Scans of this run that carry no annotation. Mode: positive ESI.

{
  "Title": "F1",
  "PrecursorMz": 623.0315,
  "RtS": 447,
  "ions": [[269.9221, 5], [287.9337, 5], [289.9310, 7], [290.9149, 4], [311.9364, 4], [329.9480, 5], [331.9433, 16], [351.9502, 9], [353.9458, 5], [373.9548, 5], [393.9630, 23], [395.9598, 4], [413.9701, 16], [415.9661, 15], [455.9830, 21], [457.9792, 6], [475.9900, 23], [477.9856, 39], [540.0035, 100], [541.0059, 10], [558.0150, 35], [623.0317, 96]]
}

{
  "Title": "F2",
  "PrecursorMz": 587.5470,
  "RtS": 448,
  "ions": [[153.0320, 2], [308.2811, 2], [310.3029, 2], [455.9854, 2], [475.9847, 2], [558.0140, 17], [559.0223, 2], [585.4290, 2], [585.4889, 2], [587.5479, 100]]
}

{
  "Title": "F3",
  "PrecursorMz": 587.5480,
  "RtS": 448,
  "ions": [[82.9118, 1], [285.9391, 1], [308.2832, 1], [310.2965, 2], [327.3271, 2], [455.9888, 1], [475.9930, 3], [558.0140, 13], [585.4297, 2], [586.0475, 3], [587.5468, 100]]
}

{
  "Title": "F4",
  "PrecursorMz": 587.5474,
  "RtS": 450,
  "ions": [[269.9283, 2], [455.9930, 2], [475.9964, 2], [558.0163, 10], [585.4341, 2], [585.5280, 2], [586.0458, 3], [587.5461, 100]]
}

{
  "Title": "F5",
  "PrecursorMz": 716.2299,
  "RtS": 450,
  "ions": [[149.0198, 12], [167.0327, 9], [223.0462, 19], [225.0258, 18], [237.0630, 83], [238.0640, 22], [239.0633, 14], [281.0398, 13], [284.9976, 30], [299.0501, 34], [300.0528, 9], [355.0615, 100], [356.0617, 33], [357.0589, 24], [359.0192, 52], [360.0211, 16], [361.0148, 11], [371.0920, 16], [372.0938, 9], [429.0822, 26], [430.0839, 9], [577.5191, 20]]
}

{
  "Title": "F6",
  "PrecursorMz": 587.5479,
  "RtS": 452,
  "ions": [[308.2843, 1], [310.3085, 1], [475.9851, 3], [558.0141, 9], [559.0151, 1], [585.4264, 1], [586.0426, 2], [587.5482, 100]]
}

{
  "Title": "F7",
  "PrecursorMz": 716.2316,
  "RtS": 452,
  "ions": [[73.0120, 14], [167.0334, 15], [194.9826, 14], [223.0460, 26], [225.0265, 21], [237.0623, 94], [238.0635, 26], [239.0594, 14], [281.0360, 14], [284.9966, 38], [299.0492, 42], [300.0507, 16], [341.0045, 19], [355.0605, 100], [356.0634, 46], [357.0572, 23], [359.0179, 56], [360.0159, 32], [361.0147, 22], [371.0944, 24], [429.0793, 20], [577.5158, 25]]
}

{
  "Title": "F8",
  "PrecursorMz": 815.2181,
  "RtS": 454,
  "ions": [[73.0126, 9], [149.0203, 20], [167.0329, 31], [221.0662, 22], [225.0246, 23], [239.0787, 56], [240.0792, 12], [281.0363, 18], [284.9965, 31], [299.0494, 72], [300.0501, 20], [301.0486, 16], [341.0095, 8], [344.9669, 13], [355.0607, 100], [356.0620, 45], [357.0581, 22], [359.0191, 32], [360.0203, 10], [415.0301, 18], [416.0314, 10], [429.0818, 9]]
}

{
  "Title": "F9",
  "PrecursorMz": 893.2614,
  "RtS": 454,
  "ions": [[149.0200, 9], [167.0331, 14], [223.0461, 15], [225.0252, 9], [239.0793, 16], [281.0367, 9], [284.9966, 14], [299.0500, 36], [300.0509, 10], [341.0067, 9], [355.0611, 100], [356.0612, 36], [357.0595, 27], [359.0200, 37], [360.0199, 10], [371.0927, 22], [372.0941, 9], [373.0840, 9], [415.0298, 10], [429.0821, 23], [430.0831, 9], [431.0826, 9]]
}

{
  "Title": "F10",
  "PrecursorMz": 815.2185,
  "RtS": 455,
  "ions": [[147.0408, 7], [149.0206, 21], [167.0327, 24], [221.0671, 15], [225.0258, 21], [239.0788, 42], [240.0801, 11], [266.9841, 8], [281.0382, 19], [284.9967, 31], [285.9983, 8], [299.0496, 71], [300.0505, 14], [301.0477, 10], [344.9679, 11], [355.0608, 100], [356.0609, 39], [357.0593, 20], [359.0204, 27], [360.0199, 10], [415.0305, 18], [418.9895, 7]]
}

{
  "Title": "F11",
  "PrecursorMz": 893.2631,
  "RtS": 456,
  "ions": [[149.0202, 10], [167.0336, 11], [223.0467, 17], [225.0270, 8], [239.0788, 14], [284.9968, 15], [297.0697, 8], [299.0498, 38], [300.0491, 8], [341.0095, 8], [355.0606, 100], [356.0614, 33], [357.0599, 18], [359.0192, 35], [360.0199, 10], [361.0164, 7], [371.0921, 23], [372.0935, 9], [415.0295, 10], [429.0824, 22], [430.0830, 10], [445.1139, 8]]
}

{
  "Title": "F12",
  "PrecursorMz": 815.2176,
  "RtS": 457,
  "ions": [[149.0206, 20], [167.0331, 20], [221.0672, 16], [225.0258, 21], [239.0793, 42], [240.0797, 10], [281.0379, 17], [284.9967, 27], [285.9972, 8], [299.0497, 70], [300.0508, 20], [301.0477, 10], [341.0069, 8], [344.9688, 10], [355.0608, 100], [356.0610, 36], [357.0588, 21], [359.0191, 29], [360.0218, 8], [415.0304, 15], [416.0307, 8], [418.9895, 8]]
}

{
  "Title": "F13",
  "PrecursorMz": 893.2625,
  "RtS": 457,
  "ions": [[149.0207, 9], [167.0332, 13], [223.0462, 16], [225.0262, 9], [239.0789, 13], [281.0379, 10], [284.9962, 15], [299.0497, 38], [300.0503, 9], [341.0081, 9], [355.0607, 100], [356.0619, 36], [357.0596, 19], [359.0199, 40], [360.0209, 12], [361.0182, 7], [371.0926, 24], [372.0929, 7], [415.0317, 9], [429.0830, 24], [430.0829, 9], [445.1151, 8]]
}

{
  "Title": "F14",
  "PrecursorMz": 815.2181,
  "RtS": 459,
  "ions": [[73.0124, 8], [149.0204, 22], [167.0331, 28], [221.0667, 19], [225.0253, 20], [239.0786, 52], [240.0789, 11], [281.0382, 18], [284.9967, 31], [299.0496, 73], [300.0501, 20], [301.0487, 11], [341.0075, 8], [344.9678, 11], [355.0607, 100], [356.0610, 37], [357.0587, 22], [359.0196, 27], [360.0207, 11], [415.0299, 16], [416.0310, 8], [418.9892, 9]]
}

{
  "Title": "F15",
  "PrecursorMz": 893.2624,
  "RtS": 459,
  "ions": [[149.0206, 9], [167.0332, 12], [221.0666, 7], [223.0467, 18], [225.0261, 9], [239.0784, 14], [281.0377, 8], [284.9968, 17], [299.0492, 36], [300.0506, 9], [341.0076, 10], [355.0609, 100], [356.0617, 37], [357.0592, 20], [359.0200, 36], [360.0198, 11], [361.0166, 7], [371.0931, 24], [372.0941, 7], [415.0304, 8], [429.0833, 25], [430.0833, 9]]
}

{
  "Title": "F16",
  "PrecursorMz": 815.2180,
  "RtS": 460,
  "ions": [[149.0204, 19], [167.0329, 21], [221.0664, 20], [225.0251, 22], [239.0788, 53], [240.0799, 11], [281.0376, 20], [284.9978, 26], [285.9960, 10], [299.0498, 68], [300.0506, 17], [301.0487, 11], [344.9656, 10], [355.0612, 100], [356.0613, 38], [357.0591, 22], [359.0196, 34], [360.0211, 11], [361.0161, 8], [415.0307, 17], [418.9881, 8], [429.0810, 7]]
}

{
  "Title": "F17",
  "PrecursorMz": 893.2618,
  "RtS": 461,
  "ions": [[149.0202, 8], [167.0332, 10], [223.0462, 14], [225.0265, 10], [239.0789, 13], [281.0371, 10], [284.9962, 14], [299.0501, 39], [300.0498, 9], [341.0076, 7], [355.0607, 100], [356.0613, 33], [357.0583, 19], [359.0194, 34], [360.0205, 10], [361.0167, 7], [371.0928, 23], [372.0941, 8], [415.0291, 10], [429.0827, 24], [430.0827, 10], [445.1145, 9]]
}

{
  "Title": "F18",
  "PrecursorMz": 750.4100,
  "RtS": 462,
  "ions": [[124.0613, 4], [194.9833, 3], [709.3823, 100], [710.3856, 52], [711.3818, 56], [712.3826, 24]]
}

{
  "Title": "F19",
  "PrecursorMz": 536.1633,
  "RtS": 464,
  "ions": [[73.0113, 4], [147.0412, 10], [149.0208, 26], [167.0332, 24], [223.0434, 6], [225.0259, 9], [239.0791, 10], [281.0361, 28], [282.0398, 10], [282.2649, 17], [283.0206, 6], [299.0493, 100], [299.2898, 5], [300.0515, 29], [301.0458, 18], [326.9537, 8], [344.9676, 25], [345.9666, 7], [359.0183, 12], [415.0287, 20], [416.0349, 4], [417.0273, 5]]
}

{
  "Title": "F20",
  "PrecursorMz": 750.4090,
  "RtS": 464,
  "ions": [[124.0599, 6], [194.9822, 2], [693.3503, 3], [695.3522, 2], [709.3835, 100], [710.3855, 56], [711.3828, 59], [712.3863, 21], [713.3796, 3]]
}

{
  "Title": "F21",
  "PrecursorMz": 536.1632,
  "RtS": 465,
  "ions": [[73.0117, 7], [147.0408, 9], [149.0210, 30], [167.0330, 31], [223.0471, 6], [225.0249, 10], [239.0796, 10], [281.0370, 28], [282.0395, 10], [282.2646, 13], [283.0302, 7], [299.0497, 100], [300.0514, 31], [301.0473, 15], [326.9525, 6], [344.9666, 25], [345.9689, 11], [346.9652, 5], [359.0193, 16], [363.1617, 6], [415.0305, 19], [416.0338, 7]]
}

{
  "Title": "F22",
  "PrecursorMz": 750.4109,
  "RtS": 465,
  "ions": [[124.0598, 8], [513.2552, 4], [569.3164, 2], [693.3555, 3], [709.3836, 100], [710.3865, 48], [711.3818, 53], [712.3857, 22], [713.3853, 3]]
}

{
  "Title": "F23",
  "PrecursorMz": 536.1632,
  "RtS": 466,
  "ions": [[147.0413, 9], [149.0205, 26], [167.0325, 24], [168.0330, 4], [225.0245, 9], [239.0786, 10], [281.0375, 27], [282.0380, 7], [282.2650, 11], [283.0263, 6], [299.0494, 100], [300.0497, 27], [301.0464, 14], [326.9580, 5], [344.9667, 17], [345.9648, 9], [346.9623, 4], [359.0184, 11], [360.0190, 6], [415.0303, 14], [416.0291, 7], [417.0314, 4]]
}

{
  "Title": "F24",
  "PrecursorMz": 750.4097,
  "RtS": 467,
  "ions": [[124.0593, 6], [194.9842, 2], [693.3443, 3], [709.3821, 100], [710.3848, 54], [711.3825, 52], [712.3831, 22], [713.3862, 3]]
}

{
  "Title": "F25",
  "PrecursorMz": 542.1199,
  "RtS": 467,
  "ions": [[149.0299, 3], [150.0251, 3], [151.0163, 3], [167.0347, 4], [256.2483, 4], [281.0390, 4], [282.2680, 3], [283.2552, 5], [284.0382, 3], [284.2817, 4], [299.0468, 9], [300.0461, 10], [301.0472, 15], [302.0464, 10], [311.2805, 5], [346.9695, 3], [357.0578, 3], [417.0321, 3], [418.0215, 6], [540.5294, 7], [542.1185, 100]]
}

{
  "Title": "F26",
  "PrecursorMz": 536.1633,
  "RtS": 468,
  "ions": [[147.0411, 9], [149.0215, 26], [150.0202, 6], [167.0327, 32], [168.0329, 4], [221.0659, 5], [223.0488, 5], [225.0261, 12], [239.0781, 10], [281.0377, 22], [282.2660, 14], [283.0237, 7], [299.0501, 100], [300.0513, 30], [301.0468, 14], [326.9557, 6], [344.9648, 20], [345.9670, 4], [346.9678, 4], [359.0192, 12], [415.0279, 11], [416.0297, 12]]
}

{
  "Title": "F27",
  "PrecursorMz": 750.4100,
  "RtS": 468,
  "ions": [[124.0596, 5], [693.3551, 3], [709.3827, 100], [710.3835, 49], [711.3825, 48], [712.3856, 22], [713.3829, 4]]
}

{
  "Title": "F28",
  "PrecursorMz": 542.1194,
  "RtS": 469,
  "ions": [[147.0422, 4], [150.0207, 4], [167.0319, 5], [256.2472, 7], [283.2669, 3], [284.0380, 4], [284.2759, 4], [299.0496, 5], [300.0449, 9], [301.0469, 15], [302.0473, 11], [311.2892, 6], [346.9633, 4], [418.0246, 7], [540.5330, 8], [542.1180, 100]]
}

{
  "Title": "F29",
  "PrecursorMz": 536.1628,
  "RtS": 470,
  "ions": [[73.0119, 6], [147.0418, 10], [149.0208, 26], [167.0330, 35], [168.0349, 7], [223.0455, 8], [225.0274, 8], [239.0786, 9], [281.0381, 25], [282.0379, 9], [282.2679, 11], [283.0157, 5], [299.0494, 100], [300.0507, 25], [301.0467, 12], [326.9539, 6], [344.9666, 17], [345.9701, 7], [359.0180, 10], [415.0325, 15], [416.0300, 8], [417.0277, 6]]
}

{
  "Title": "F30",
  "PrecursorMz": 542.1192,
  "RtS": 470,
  "ions": [[150.0180, 3], [167.0357, 3], [168.0321, 4], [225.0236, 3], [256.2453, 4], [282.0417, 3], [283.0331, 4], [284.2786, 6], [299.0436, 4], [300.0527, 6], [301.0466, 18], [302.0532, 4], [303.0463, 5], [311.2802, 6], [346.9682, 7], [418.0304, 4], [540.4591, 3], [540.5339, 10], [542.1205, 100]]
}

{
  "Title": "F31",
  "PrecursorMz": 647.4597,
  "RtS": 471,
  "ions": [[115.0593, 1], [147.0928, 9], [148.0956, 1], [161.1082, 2], [189.1443, 2], [235.0338, 2], [291.1008, 8], [292.1055, 2], [329.1523, 1], [347.1683, 19], [348.1720, 5], [385.2228, 4], [403.2341, 3], [423.2065, 2], [441.2867, 16], [442.2905, 7], [459.3005, 1], [591.3967, 5], [592.3955, 2], [608.4222, 2], [644.5955, 1], [647.4598, 100]]
}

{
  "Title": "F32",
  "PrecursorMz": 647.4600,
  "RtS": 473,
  "ions": [[115.0594, 2], [147.0928, 7], [148.0951, 2], [189.1436, 5], [235.0356, 3], [291.1021, 12], [292.1016, 2], [347.1679, 22], [348.1711, 4], [367.1346, 2], [385.2221, 5], [386.2280, 2], [403.2326, 3], [404.2380, 2], [441.2867, 20], [442.2889, 6], [443.2942, 2], [591.3940, 3], [592.3992, 2], [608.4206, 6], [609.4284, 1], [647.4598, 100]]
}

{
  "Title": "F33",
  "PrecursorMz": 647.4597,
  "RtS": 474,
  "ions": [[115.0574, 2], [147.0924, 14], [161.1107, 1], [189.1452, 3], [235.0403, 2], [291.1032, 11], [292.1070, 3], [329.1521, 2], [347.1672, 22], [348.1693, 7], [385.2213, 4], [403.2308, 3], [404.2318, 1], [441.2868, 18], [442.2935, 4], [479.2695, 1], [591.3939, 4], [592.3979, 2], [608.4167, 8], [609.4150, 2], [645.5515, 1], [647.4601, 100]]
}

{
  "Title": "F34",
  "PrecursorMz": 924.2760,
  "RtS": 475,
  "ions": [[223.0460, 17], [239.0795, 7], [281.0379, 10], [284.9965, 17], [297.0696, 7], [299.0491, 34], [300.0508, 9], [341.0087, 10], [355.0606, 100], [356.0619, 32], [357.0591, 20], [358.0575, 6], [359.0189, 40], [360.0203, 12], [361.0169, 8], [371.0927, 40], [372.0939, 13], [373.0857, 9], [429.0826, 34], [430.0846, 12], [431.0815, 9], [445.1150, 16]]
}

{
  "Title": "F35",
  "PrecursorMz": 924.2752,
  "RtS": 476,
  "ions": [[167.0330, 7], [223.0461, 18], [225.0268, 9], [281.0381, 8], [284.9969, 18], [297.0704, 7], [299.0496, 34], [300.0500, 9], [341.0097, 8], [355.0605, 100], [356.0616, 33], [357.0582, 20], [359.0198, 39], [360.0201, 14], [361.0179, 9], [371.0927, 35], [372.0938, 11], [373.0881, 8], [429.0826, 30], [430.0829, 14], [431.0822, 8], [445.1147, 11]]
}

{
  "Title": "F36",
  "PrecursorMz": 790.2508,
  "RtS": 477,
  "ions": [[167.0330, 10], [194.9840, 11], [223.0457, 12], [225.0258, 12], [237.0638, 62], [238.0633, 13], [239.0701, 13], [266.9867, 10], [281.0369, 11], [284.9969, 19], [299.0497, 37], [300.0493, 11], [341.0090, 14], [355.0606, 100], [356.0631, 35], [357.0573, 21], [359.0199, 48], [360.0197, 15], [361.0199, 14], [371.0902, 27], [429.0823, 14], [430.0832, 12]]
}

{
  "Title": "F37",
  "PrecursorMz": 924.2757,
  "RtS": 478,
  "ions": [[167.0334, 7], [223.0459, 18], [225.0268, 7], [281.0379, 8], [284.9966, 18], [297.0703, 8], [299.0497, 35], [300.0495, 10], [341.0093, 8], [355.0609, 100], [356.0615, 33], [357.0591, 21], [359.0193, 41], [360.0196, 13], [361.0187, 7], [371.0925, 41], [372.0939, 15], [373.0856, 9], [429.0819, 34], [430.0832, 12], [431.0822, 8], [445.1139, 13]]
}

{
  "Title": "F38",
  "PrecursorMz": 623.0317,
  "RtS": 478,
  "ions": [[269.9221, 4], [289.9316, 8], [290.9149, 5], [309.9402, 4], [331.9438, 13], [333.9402, 4], [351.9520, 8], [353.9485, 4], [373.9560, 4], [393.9642, 22], [395.9586, 4], [413.9707, 12], [415.9662, 12], [455.9823, 20], [457.9780, 7], [475.9889, 22], [477.9867, 33], [478.9840, 4], [540.0040, 100], [541.0093, 10], [558.0150, 30], [623.0309, 84]]
}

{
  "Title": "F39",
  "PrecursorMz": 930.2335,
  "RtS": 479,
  "ions": [[223.0466, 24], [284.9973, 26], [286.9937, 13], [299.0504, 42], [300.0499, 23], [301.0473, 22], [355.0606, 100], [356.0614, 73], [357.0587, 89], [358.0595, 28], [359.0184, 40], [360.0199, 33], [361.0179, 36], [371.0923, 29], [372.0932, 26], [373.0896, 31], [374.0894, 15], [429.0822, 23], [430.0818, 23], [431.0807, 33], [432.0825, 14], [930.2302, 49]]
}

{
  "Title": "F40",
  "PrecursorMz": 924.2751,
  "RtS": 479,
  "ions": [[167.0330, 6], [223.0464, 18], [225.0255, 8], [281.0384, 9], [284.9969, 17], [297.0690, 7], [299.0499, 34], [300.0502, 9], [341.0080, 9], [355.0606, 100], [356.0616, 36], [357.0587, 20], [359.0196, 39], [360.0204, 13], [361.0182, 7], [371.0924, 38], [372.0933, 13], [373.0848, 8], [429.0829, 33], [430.0832, 13], [431.0810, 8], [445.1137, 12]]
}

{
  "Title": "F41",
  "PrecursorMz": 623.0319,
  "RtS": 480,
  "ions": [[269.9218, 5], [289.9295, 8], [290.9140, 4], [291.9243, 5], [311.9343, 4], [329.9467, 4], [331.9440, 13], [351.9518, 6], [353.9468, 7], [373.9563, 4], [393.9634, 25], [395.9601, 5], [413.9692, 14], [415.9656, 14], [455.9820, 19], [457.9780, 7], [475.9886, 24], [477.9850, 37], [540.0043, 100], [541.0052, 9], [558.0160, 30], [623.0306, 88]]
}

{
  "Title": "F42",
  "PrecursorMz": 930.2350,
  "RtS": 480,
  "ions": [[223.0460, 28], [284.9973, 27], [285.9968, 14], [286.9948, 13], [299.0505, 41], [300.0514, 25], [301.0475, 23], [355.0607, 100], [356.0620, 74], [357.0587, 95], [358.0588, 34], [359.0204, 44], [360.0200, 30], [361.0179, 38], [371.0918, 34], [372.0938, 28], [373.0895, 36], [429.0826, 24], [430.0834, 23], [431.0813, 30], [432.0807, 13], [930.2313, 56]]
}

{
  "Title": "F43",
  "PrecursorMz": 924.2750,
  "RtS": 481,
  "ions": [[167.0327, 6], [223.0461, 18], [225.0264, 8], [281.0379, 9], [284.9967, 19], [297.0703, 7], [299.0499, 34], [300.0505, 9], [341.0076, 10], [355.0608, 100], [356.0618, 36], [357.0587, 21], [359.0194, 41], [360.0201, 11], [361.0178, 8], [371.0924, 37], [372.0933, 14], [373.0852, 9], [429.0830, 31], [430.0839, 13], [431.0809, 8], [445.1141, 11]]
}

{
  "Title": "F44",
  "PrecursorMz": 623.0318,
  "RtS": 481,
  "ions": [[125.9639, 6], [269.9220, 5], [289.9309, 9], [291.9258, 5], [329.9491, 4], [331.9435, 12], [351.9499, 11], [353.9445, 5], [373.9559, 5], [391.9686, 4], [393.9624, 27], [395.9587, 4], [413.9716, 16], [415.9673, 12], [455.9831, 23], [457.9799, 6], [475.9884, 23], [477.9843, 41], [540.0031, 100], [541.0041, 11], [558.0147, 34], [623.0313, 85]]
}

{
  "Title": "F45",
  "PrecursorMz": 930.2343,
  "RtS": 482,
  "ions": [[223.0461, 27], [284.9966, 23], [286.9941, 14], [299.0501, 44], [300.0500, 23], [301.0479, 28], [355.0607, 100], [356.0618, 75], [357.0589, 96], [358.0590, 34], [359.0194, 40], [360.0211, 26], [361.0171, 34], [371.0918, 34], [372.0927, 27], [373.0885, 31], [429.0820, 25], [430.0827, 23], [431.0808, 31], [432.0817, 16], [447.1135, 14], [930.2328, 55]]
}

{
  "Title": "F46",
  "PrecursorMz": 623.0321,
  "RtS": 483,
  "ions": [[269.9221, 5], [289.9307, 5], [290.9141, 4], [291.9264, 5], [311.9355, 4], [331.9429, 9], [351.9508, 7], [353.9452, 4], [373.9577, 5], [393.9627, 21], [395.9581, 4], [413.9704, 15], [415.9664, 12], [455.9832, 19], [457.9790, 5], [475.9901, 22], [477.9855, 35], [478.9809, 4], [540.0034, 100], [541.0060, 9], [558.0157, 32], [623.0324, 90]]
}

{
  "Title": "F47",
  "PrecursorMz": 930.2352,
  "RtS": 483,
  "ions": [[223.0459, 26], [284.9975, 26], [285.9980, 15], [286.9947, 16], [299.0506, 47], [300.0502, 26], [301.0480, 28], [355.0611, 100], [356.0614, 77], [357.0590, 91], [358.0595, 34], [359.0199, 43], [360.0207, 29], [361.0172, 40], [371.0924, 34], [372.0933, 28], [373.0897, 35], [429.0820, 27], [430.0832, 23], [431.0803, 36], [432.0810, 15], [930.2309, 59]]
}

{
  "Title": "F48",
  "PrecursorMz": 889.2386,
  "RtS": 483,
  "ions": [[149.0215, 29], [167.0345, 39], [221.0649, 18], [225.0253, 51], [239.0790, 76], [240.0787, 18], [281.0381, 20], [284.9974, 27], [299.0495, 69], [301.0459, 13], [341.0082, 20], [355.0607, 83], [356.0636, 27], [357.0575, 17], [359.0190, 100], [360.0203, 32], [361.0171, 14], [415.0293, 18], [418.9907, 14], [429.0837, 53], [430.0801, 31], [431.0803, 16]]
}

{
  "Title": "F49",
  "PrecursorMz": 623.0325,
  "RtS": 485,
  "ions": [[269.9234, 4], [287.9356, 4], [289.9303, 7], [290.9158, 4], [291.9244, 4], [311.9354, 4], [329.9468, 4], [331.9448, 12], [351.9500, 9], [353.9473, 6], [393.9634, 21], [395.9592, 4], [413.9706, 15], [415.9689, 10], [455.9825, 18], [457.9785, 7], [475.9893, 19], [477.9845, 35], [540.0042, 100], [541.0068, 8], [558.0151, 32], [623.0319, 97]]
}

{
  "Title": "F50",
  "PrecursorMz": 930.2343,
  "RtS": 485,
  "ions": [[223.0467, 21], [224.0465, 13], [284.9976, 27], [286.9948, 14], [299.0497, 44], [300.0498, 22], [301.0476, 23], [355.0613, 100], [356.0615, 64], [357.0592, 86], [358.0601, 29], [359.0201, 44], [359.0538, 12], [360.0201, 29], [361.0184, 33], [371.0932, 29], [372.0929, 26], [373.0903, 27], [429.0830, 20], [430.0843, 21], [431.0810, 31], [930.2323, 48]]
}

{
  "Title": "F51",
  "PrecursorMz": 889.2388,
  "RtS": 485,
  "ions": [[149.0205, 24], [167.0320, 24], [221.0647, 30], [225.0249, 31], [226.0237, 11], [239.0793, 44], [281.0340, 13], [284.9963, 14], [299.0493, 50], [300.0546, 21], [341.0047, 15], [355.0615, 100], [356.0619, 35], [357.0688, 20], [359.0190, 77], [360.0237, 27], [361.0127, 21], [400.9770, 13], [418.9867, 12], [429.0805, 46], [430.0841, 17], [431.0759, 19]]
}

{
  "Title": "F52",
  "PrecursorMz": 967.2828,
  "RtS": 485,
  "ions": [[221.0665, 7], [223.0468, 12], [225.0267, 8], [239.0794, 16], [281.0400, 7], [284.9978, 12], [299.0502, 28], [300.0508, 9], [341.0087, 10], [355.0618, 100], [356.0597, 30], [357.0598, 17], [359.0192, 41], [360.0217, 19], [371.0925, 26], [372.0928, 10], [373.0786, 7], [415.0304, 8], [429.0809, 51], [430.0826, 20], [431.0824, 12], [445.1180, 8]]
}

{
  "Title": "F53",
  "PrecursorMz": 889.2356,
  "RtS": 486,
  "ions": [[147.0408, 9], [149.0188, 20], [167.0329, 21], [221.0686, 20], [225.0266, 32], [239.0789, 50], [240.0779, 21], [241.0745, 10], [281.0375, 17], [284.9966, 14], [299.0507, 62], [300.0519, 14], [341.0077, 18], [355.0599, 100], [356.0639, 29], [357.0591, 22], [359.0204, 83], [360.0225, 22], [418.9875, 15], [429.0846, 46], [430.0862, 20], [431.0761, 22]]
}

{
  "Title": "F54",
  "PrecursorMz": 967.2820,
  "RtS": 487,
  "ions": [[73.0129, 6], [167.0316, 10], [223.0466, 8], [225.0248, 13], [239.0777, 12], [284.9952, 17], [299.0483, 30], [300.0528, 8], [341.0124, 8], [355.0600, 100], [356.0612, 31], [357.0555, 11], [359.0196, 41], [360.0216, 10], [361.0183, 10], [371.0900, 26], [373.0890, 8], [415.0314, 6], [429.0838, 46], [430.0826, 14], [431.0795, 10], [445.1093, 10]]
}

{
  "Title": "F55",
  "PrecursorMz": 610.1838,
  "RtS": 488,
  "ions": [[149.0202, 14], [167.0333, 14], [221.0665, 15], [225.0260, 6], [239.0787, 38], [240.0785, 11], [266.9848, 13], [281.0374, 12], [284.9962, 38], [285.9970, 11], [286.9943, 7], [299.0493, 37], [300.0496, 14], [301.0497, 7], [303.0082, 7], [344.9641, 7], [355.0606, 100], [356.0612, 35], [357.0602, 19], [400.9821, 6], [418.9902, 13], [419.9889, 7]]
}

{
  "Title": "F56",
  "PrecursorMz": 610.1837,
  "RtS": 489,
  "ions": [[73.0120, 16], [147.0413, 10], [149.0206, 20], [167.0330, 29], [221.0665, 21], [225.0259, 7], [239.0786, 48], [240.0806, 12], [266.9857, 17], [281.0378, 15], [284.9965, 60], [285.9975, 16], [299.0493, 57], [300.0497, 15], [344.9661, 7], [355.0604, 100], [356.0604, 41], [357.0576, 20], [400.9775, 10], [415.0306, 10], [418.9889, 22], [419.9912, 9]]
}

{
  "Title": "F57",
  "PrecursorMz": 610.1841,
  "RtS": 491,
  "ions": [[73.0121, 11], [147.0404, 7], [149.0208, 21], [167.0332, 23], [221.0665, 20], [239.0790, 50], [240.0796, 12], [266.9850, 12], [281.0374, 13], [284.9971, 47], [285.9974, 16], [286.9947, 8], [299.0494, 45], [300.0508, 15], [301.0483, 6], [344.9676, 9], [355.0605, 100], [356.0612, 34], [357.0591, 22], [400.9764, 10], [415.0297, 11], [418.9896, 19]]
}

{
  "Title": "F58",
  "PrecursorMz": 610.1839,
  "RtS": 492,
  "ions": [[73.0119, 14], [147.0414, 8], [149.0202, 18], [167.0331, 25], [221.0675, 22], [225.0255, 8], [239.0789, 51], [240.0796, 13], [266.9850, 12], [281.0381, 17], [284.9971, 54], [285.9970, 12], [299.0496, 49], [300.0499, 16], [344.9667, 8], [355.0604, 100], [356.0620, 34], [357.0590, 24], [400.9775, 9], [415.0302, 9], [418.9885, 20], [419.9913, 7]]
}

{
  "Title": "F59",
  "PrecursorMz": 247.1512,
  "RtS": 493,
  "ions": [[83.0266, 3], [107.0298, 4], [124.0598, 100], [148.0624, 27], [154.0488, 2], [165.0921, 12]]
}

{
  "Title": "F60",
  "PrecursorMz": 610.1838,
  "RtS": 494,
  "ions": [[73.0117, 11], [149.0205, 20], [167.0332, 27], [221.0669, 20], [239.0788, 52], [240.0798, 12], [266.9857, 14], [281.0372, 15], [284.9964, 52], [285.9967, 14], [299.0494, 51], [300.0504, 14], [301.0490, 8], [303.0079, 8], [344.9666, 9], [355.0609, 100], [356.0613, 41], [357.0591, 22], [400.9771, 10], [415.0298, 11], [418.9885, 20], [419.9899, 7]]
}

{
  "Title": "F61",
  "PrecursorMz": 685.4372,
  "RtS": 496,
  "ions": [[683.4240, 1], [685.4374, 100]]
}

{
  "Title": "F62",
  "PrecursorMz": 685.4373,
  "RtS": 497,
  "ions": [[685.4368, 100]]
}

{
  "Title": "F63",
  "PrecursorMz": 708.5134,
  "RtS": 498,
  "ions": [[439.1951, 14], [440.1985, 5], [495.2627, 87], [496.2666, 32], [497.2648, 5], [498.2701, 2], [551.3279, 100], [552.3287, 29], [553.3409, 8], [607.3889, 83], [608.3937, 42], [609.4034, 10], [610.4033, 2], [663.4539, 67], [664.4559, 28], [665.4592, 5]]
}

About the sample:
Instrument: impact HD
Study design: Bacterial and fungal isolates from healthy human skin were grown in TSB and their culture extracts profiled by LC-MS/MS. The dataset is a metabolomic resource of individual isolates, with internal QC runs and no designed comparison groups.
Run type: pooled QC
Project: Human Skin Microbiome Isolates
